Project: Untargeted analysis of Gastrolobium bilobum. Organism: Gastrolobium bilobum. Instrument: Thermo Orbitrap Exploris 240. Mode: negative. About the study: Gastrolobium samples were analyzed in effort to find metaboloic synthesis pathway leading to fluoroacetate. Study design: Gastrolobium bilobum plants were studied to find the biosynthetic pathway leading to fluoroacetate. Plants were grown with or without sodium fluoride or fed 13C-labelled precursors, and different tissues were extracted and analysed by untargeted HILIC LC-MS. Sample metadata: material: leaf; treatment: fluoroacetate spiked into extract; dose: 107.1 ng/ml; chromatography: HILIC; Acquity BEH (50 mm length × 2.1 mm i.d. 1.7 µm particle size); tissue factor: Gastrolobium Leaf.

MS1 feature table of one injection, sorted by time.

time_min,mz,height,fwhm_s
1.75,327.108,7.9e4,1
1.75,129.936,7.8e4,8
1.75,315.051,4.6e4,1
1.75,102.957,2.3e5,5
1.75,265.054,1.9e5,1
1.76,214.057,4.8e4,1
1.76,68.996,1.9e5,3
1.76,348.896,1.8e5,4
1.76,157.872,1.3e5,7
1.76,426.839,9.8e4,4
1.76,332.849,5.7e4,3
1.76,338.867,4.7e4,4
1.76,198.070,4.7e4,1
1.76,294.982,4.5e4,1
1.76,371.099,1.1e5,1
1.76,195.906,5.0e4,5
1.76,118.993,3.3e5,3
1.77,342.877,1.7e5,6
1.77,400.836,5.5e4,4
1.77,310.114,7.6e4,1
1.77,254.906,7.1e4,6
1.77,341.088,6.9e4,1
1.77,230.766,4.7e4,2
1.77,494.826,4.7e4,4
1.77,410.865,1.6e5,5
1.77,192.929,8.3e4,9
1.77,416.883,7.9e4,3
1.77,300.086,6.2e4,1
1.77,234.761,4.9e4,2
1.77,116.929,2.5e5,11
1.77,296.982,1.4e5,11
1.78,264.934,3.0e5,6
1.78,175.025,9.0e4,1
1.78,177.903,5.8e4,7
1.78,236.953,4.4e4,2
1.78,248.887,6.3e4,4
1.78,227.061,5.1e4,1
1.78,91.000,4.2e5,4
1.78,159.869,4.6e4,5
1.78,282.084,3.0e5,1
1.78,68.996,2.0e5,2
1.78,329.088,6.8e4,1
1.78,273.891,6.5e4,7
1.78,434.033,4.6e4,1
1.79,350.072,8.7e4,1
1.79,104.954,8.0e4,3
1.79,250.982,7.6e4,4
1.79,146.035,5.3e4,3
1.79,146.966,2.5e5,4
1.79,210.931,1.5e5,6
1.79,187.098,9.5e4,1
1.79,386.841,5.3e4,4
1.79,356.099,1.5e5,1
1.79,182.897,8.1e4,4
1.79,245.984,8.0e4,6
1.79,424.086,7.2e4,1
1.79,322.893,5.4e4,5
1.79,89.024,5.9e5,1
1.79,197.963,1.9e5,3
1.79,170.944,4.5e4,5
1.80,194.906,2.7e5,6
1.80,189.035,9.9e4,1
1.80,208.935,3.1e5,6
1.80,151.061,2.1e5,1
1.80,160.062,1.7e5,2
1.80,391.125,1.1e5,1
1.80,389.112,7.2e4,1
1.80,381.096,5.8e4,1
1.80,234.762,5.2e4,1
1.80,187.038,3.5e5,1
1.80,316.875,7.4e4,9
1.80,243.000,7.1e4,7
1.80,265.054,6.5e4,1
1.80,84.991,4.6e4,3
1.80,146.939,2.9e5,11
1.80,197.067,2.3e5,1
1.80,443.119,2.2e5,1
1.80,478.852,7.5e4,8
1.80,119.947,5.4e4,6
1.81,235.954,9.6e4,5
1.81,230.998,5.0e4,13
1.81,220.083,2.8e5,1
1.81,119.035,1.6e5,1
1.81,384.072,7.6e4,1
1.81,285.909,7.3e4,10
1.81,212.020,5.0e4,1
1.81,334.076,4.9e5,1
1.81,241.047,2.5e5,2
1.81,550.141,7.2e4,1
1.81,96.970,5.5e4,2
1.81,503.005,5.0e4,1
1.81,236.005,4.8e4,1
1.82,435.091,3.6e5,1
1.82,68.996,2.7e5,3
1.82,220.960,1.3e5,3
1.82,210.969,1.2e5,2
1.82,523.122,1.2e5,2
1.82,503.078,1.1e5,1
1.82,513.034,9.6e4,2
1.82,254.016,6.5e4,2
1.82,176.949,6.3e4,2
1.82,366.096,5.4e4,1
1.82,245.043,4.9e4,3
1.82,187.942,2.9e5,5
1.82,226.996,2.5e5,2
1.82,174.954,1.2e5,3
1.82,330.120,1.0e5,1
1.82,163.061,9.8e4,1
1.82,227.057,9.1e4,2
1.82,571.066,7.5e4,1
1.82,212.965,4.5e4,7
1.82,533.151,1.9e5,2
1.82,229.937,1.7e5,3
1.82,286.951,1.1e5,7
1.82,305.013,9.5e4,3
1.82,190.842,8.8e4,20
1.82,200.953,7.1e4,3
1.82,210.983,6.8e4,6
1.82,181.072,4.9e4,1
1.82,172.958,5.9e5,9
1.82,128.960,3.0e5,6
1.82,219.963,6.9e4,7
1.82,355.125,5.3e4,1
1.83,262.976,6.2e4,7
1.83,142.982,2.4e5,5
1.83,182.046,1.4e5,1
1.83,129.019,1.0e5,2
1.83,99.009,9.6e4,2
1.83,163.986,8.6e4,9
1.83,335.891,7.4e4,5
1.83,175.061,5.4e4,2
1.83,173.009,1.4e5,4
1.83,549.084,1.4e5,1
1.83,497.070,1.1e5,1
1.83,188.057,8.5e4,2
1.83,481.096,4.7e5,2
1.83,191.020,7.2e4,3
1.83,237.025,6.6e4,3
1.83,145.051,4.9e4,8
1.83,117.019,4.7e4,8
1.84,118.993,4.9e5,8
1.84,345.083,3.2e5,1
1.84,111.020,1.5e5,1
1.84,299.077,1.2e5,1
1.84,335.054,9.9e4,2
1.84,174.077,2.0e5,2
1.84,219.078,1.2e5,1
1.84,164.957,5.3e4,1
1.84,223.064,4.5e4,2
1.84,303.085,5.7e5,1
1.84,330.104,3.5e5,1
1.84,144.977,3.3e5,10
1.84,355.104,2.8e5,1
1.84,299.088,2.3e5,1
1.84,137.024,5.5e4,2
1.84,102.949,5.3e4,9
1.84,289.060,5.3e4,1
1.84,168.981,4.6e4,11
1.84,381.102,4.7e5,1
1.84,68.002,1.0e5,2
1.84,267.109,9.0e4,1
1.84,144.992,8.0e4,5
1.84,163.025,5.8e4,3
1.85,423.091,9.1e4,1
1.85,232.925,7.8e4,6
1.85,337.075,6.0e4,1
1.85,269.088,3.7e5,1
1.85,331.080,3.4e5,1
1.85,295.103,2.5e5,1
1.85,358.099,2.3e5,1
1.85,329.088,1.2e5,1
1.85,259.059,1.0e5,1
1.85,396.892,6.1e4,5
1.85,218.963,5.8e5,9
1.85,409.096,3.3e5,1
1.85,98.972,2.2e5,10
1.85,82.972,1.4e5,16
1.85,325.093,1.0e5,1
1.85,234.761,7.7e4,4
1.85,375.093,7.3e4,1
1.85,75.009,3.4e5,7
1.85,226.801,1.0e5,4
1.85,173.957,6.9e4,3
1.85,278.930,5.1e4,7
1.85,184.916,4.5e4,10
1.86,207.066,1.3e5,1
1.86,416.883,4.5e4,1
1.86,472.834,6.8e4,4
1.86,223.909,6.3e4,10
1.86,230.766,6.2e4,3
1.86,227.054,6.1e4,3
1.86,328.904,5.2e4,4
1.86,383.060,1.9e5,1
1.86,138.860,1.8e5,11
1.86,232.764,9.0e4,4
1.86,178.815,6.0e4,2
1.86,400.050,5.9e4,1
1.86,367.907,9.0e4,5
1.86,451.047,7.1e4,1
1.86,395.893,5.9e4,4
